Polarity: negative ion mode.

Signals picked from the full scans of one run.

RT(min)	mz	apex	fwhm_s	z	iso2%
0.36	245.811	7.3e0	6	-	-
0.37	609.637	1.8e1	8	-	-
0.37	603.619	1.7e1	6	-	-
0.37	237.859	1.4e1	12	-	-
0.39	391.810	1.9e1	10	-	-
0.41	451.664	2.5e1	7	-	-
0.41	217.820	2.0e1	7	-	-
0.41	274.790	1.5e1	10	-	-
0.41	372.704	1.1e1	14	-	-
0.42	148.893	1.8e1	12	-	-
0.42	166.885	1.6e1	10	-	-
0.44	240.859	2.8e1	12	-	-
0.44	358.713	2.3e1	12	-	-
0.44	503.596	2.1e1	9	-	-
0.44	272.784	1.6e1	12	-	-
0.44	216.818	1.4e1	7	-	-
0.46	218.825	2.7e1	7	-	-
0.46	509.593	1.7e1	9	-	-
0.48	450.660	2.9e1	13	-	-
0.48	148.897	2.2e1	10	-	-
0.48	238.858	1.9e1	11	-	-
0.49	394.812	2.3e1	10	-	-
0.49	163.883	2.2e1	4	-	-
0.49	441.656	1.7e1	9	-	-
0.51	359.704	2.4e1	12	-	-
0.51	446.661	2.1e1	12	-	-
0.51	454.661	1.8e1	8	-	-
0.51	216.824	1.8e1	7	-	-
0.51	674.552	1.4e1	7	-	-
0.53	447.673	2.1e1	7	-	-
0.53	202.884	2.0e1	9	-	-
0.54	444.656	2.6e1	11	-	-
0.54	533.687	2.4e1	8	-	-
0.54	270.853	2.4e1	18	-	-
0.54	219.827	2.1e1	8	-	-
0.54	627.584	1.8e1	11	-	-
0.56	340.843	2.0e1	11	-	-
0.56	639.573	1.4e1	9	-	-
0.58	218.821	2.3e1	8	-	-
0.58	102.929	1.8e1	12	-	-
0.58	188.880	1.8e1	8	-	-
0.60	144.889	3.1e1	13	-	-
0.60	142.890	1.6e1	12	-	-
0.60	588.545	1.5e1	11	-	-
0.60	187.886	1.4e1	7	-	-
0.61	247.931	3.0e1	18	-	-
0.61	220.818	3.0e1	6	-	-
0.61	140.893	2.7e1	15	-	-
0.63	299.778	2.5e1	5	-	-
1.02	607.867	2.6e1	7	-	-
1.05	448.804	2.3e1	6	-	-
1.07	142.994	2.6e1	12	-	-
1.11	300.773	2.3e1	8	-	-
1.12	339.929	1.5e1	11	-	-
1.16	533.709	1.6e1	9	-	-
1.17	453.668	1.6e1	9	-	-
1.19	112.981	1.3e1	7	-	-
1.21	393.816	2.0e1	7	-	-
1.22	364.726	2.5e1	9	-	-
1.24	244.846	2.6e1	6	-	-
1.24	243.845	1.5e1	10	-	-
1.24	508.618	1.0e1	9	-	-
1.26	140.895	2.2e1	23	-	-
1.28	446.653	1.8e1	8	-	-
1.33	166.885	1.6e1	10	-	-
1.36	247.931	2.4e1	16	-	-
1.39	303.774	3.0e1	7	-	-
1.41	422.018	2.4e1	7	-	-
1.41	565.825	1.5e1	6	-	-
1.45	111.004	2.0e1	8	-	-
1.46	244.848	2.1e1	7	-	-
1.51	392.817	2.3e1	7	-	-
1.53	298.779	2.9e1	13	-	-
1.55	238.860	2.1e1	28	-	-
1.55	377.881	1.8e1	4	-	-
1.55	166.886	1.8e1	7	-	-
1.56	362.714	3.0e1	5	-	-
1.56	270.916	2.9e1	6	-	-
1.56	418.794	2.6e1	9	-	-
1.56	450.659	2.3e1	5	-	-
1.56	143.895	2.2e1	28	-	-
1.58	270.855	1.7e1	17	-	-
1.60	392.825	2.4e1	7	-	-
1.60	678.610	1.7e1	11	-	-
1.60	560.683	1.4e1	7	-	-
1.62	184.884	1.1e1	12	-	-
1.63	447.664	1.9e1	9	-	-
1.65	508.602	1.8e1	6	-	-
1.67	396.810	2.0e1	9	-	-
1.68	589.616	1.2e1	6	-	-
1.70	448.664	2.8e1	12	-	-
1.70	444.663	2.4e1	9	-	-
1.70	137.005	2.2e1	4	-	-
1.73	144.891	2.7e1	40	-	-
1.73	220.824	2.4e1	15	-	-
1.73	296.781	2.3e1	10	-	-
1.73	187.885	1.5e1	11	-	-
1.73	434.663	1.1e1	5	-	-
1.75	366.721	2.7e1	9	-	-
1.75	482.674	1.8e1	7	-	-
1.77	143.894	2.7e1	15	-	-
1.79	148.896	1.8e1	31	-	-
1.79	142.894	1.8e1	14	-	-
1.79	540.041	1.6e1	4	-	-
1.79	258.821	1.0e1	9	-	-
1.82	163.884	2.2e1	9	-	-
1.82	237.862	1.4e1	14	-	-
1.87	142.890	2.1e1	18	-	-
1.87	190.884	1.9e1	15	-	-
1.89	247.933	2.3e1	12	-	-
1.90	148.893	1.9e1	26	-	-
1.92	447.669	1.8e1	13	-	-
1.92	393.805	1.8e1	13	-	-
1.94	366.718	2.9e1	14	-	-
1.94	296.777	1.8e1	12	-	-
1.94	184.885	1.2e1	7	-	-
1.96	140.892	2.0e1	32	-	-
1.96	144.893	1.9e1	11	-	-
1.96	603.605	1.4e1	6	-	-
1.97	247.928	2.4e1	38	-	-
1.97	394.817	2.1e1	13	-	-
1.97	494.718	1.4e1	8	-	-
1.99	242.854	2.3e1	8	-	-
1.99	314.775	1.5e1	8	-	-
1.99	359.700	1.5e1	6	-	-
1.99	214.820	1.3e1	13	-	-
2.01	363.715	3.0e1	11	-	-
2.01	401.798	1.6e1	12	-	-
2.02	429.784	1.9e1	6	-	-
2.04	146.891	2.7e1	6	-	-
2.04	220.818	2.3e1	14	-	-
2.04	143.892	2.2e1	5	-	-
2.04	368.720	2.1e1	7	-	-
2.04	163.880	1.7e1	6	-	-
2.04	513.606	1.4e1	8	-	-
2.06	359.707	2.2e1	12	-	-
2.06	270.856	2.2e1	36	-	-
2.06	528.655	1.6e1	7	-	-
2.07	190.880	2.5e1	29	-	-
2.07	145.893	1.9e1	31	-	-
2.07	503.611	1.7e1	10	-	-
2.07	357.706	1.2e1	8	-	-
2.07	770.525	8.2e0	7	-	-
2.09	373.708	1.6e1	6	-	-
2.11	358.727	2.3e1	10	-	-
2.11	448.659	2.0e1	11	-	-
2.11	174.889	1.1e1	12	-	-
2.14	236.859	1.9e1	15	-	-
2.14	188.880	1.7e1	26	-	-
2.16	357.712	1.7e1	12	-	-
2.19	444.673	2.1e1	8	-	-
2.19	166.884	1.7e1	9	-	-
2.21	446.669	2.4e1	6	-	-
2.21	218.824	2.1e1	12	-	-
2.21	202.884	2.0e1	13	-	-
2.21	632.549	1.6e1	8	-	-
2.23	358.717	2.3e1	7	-	-
2.24	217.823	1.9e1	4	-	-
2.28	401.792	1.9e1	7	-	-
2.28	592.563	1.6e1	10	-	-
2.28	237.865	1.4e1	7	-	-
2.30	244.855	2.2e1	13	-	-
2.30	429.787	2.1e1	11	-	-
2.30	296.785	1.8e1	7	-	-
2.30	101.963	1.2e1	9	-	-
2.31	362.712	3.0e1	7	-	-
2.31	144.890	2.6e1	12	-	-
2.31	434.658	1.4e1	8	-	-
2.33	496.705	2.0e1	8	-	-
2.35	246.845	1.8e1	7	-	-
2.35	145.889	1.4e1	8	-	-
2.36	298.785	3.0e1	10	-	-
2.36	368.717	2.3e1	7	-	-
2.36	148.897	2.2e1	32	-	-
2.38	216.817	1.6e1	14	-	-
2.38	116.923	7.7e0	5	-	-
2.41	187.882	1.7e1	4	-	-
2.43	202.890	2.1e1	15	-	-
2.43	390.803	2.1e1	9	-	-
2.43	237.858	1.3e1	9	-	-
2.43	402.697	1.1e1	9	-	-
2.45	363.704	2.7e1	11	-	-
2.45	449.661	2.1e1	11	-	-
2.45	342.845	1.7e1	5	-	-
2.45	506.611	1.6e1	9	-	-
2.45	634.557	1.6e1	7	-	-
2.47	429.789	2.3e1	11	-	-
2.47	217.818	1.4e1	13	-	-
2.47	476.665	1.2e1	8	-	-
2.47	536.693	1.2e1	11	-	-
2.48	256.820	1.5e1	9	-	-
2.50	145.893	2.1e1	38	-	-
2.50	101.964	1.6e1	8	-	-
2.50	445.659	1.4e1	12	-	-
2.50	219.823	1.2e1	8	-	-
2.52	448.662	1.6e1	9	-	-
2.52	189.879	9.1e0	6	-	-
2.53	366.714	2.7e1	18	-	-
2.55	220.820	3.0e1	30	-	-
2.55	190.881	2.7e1	30	-	-
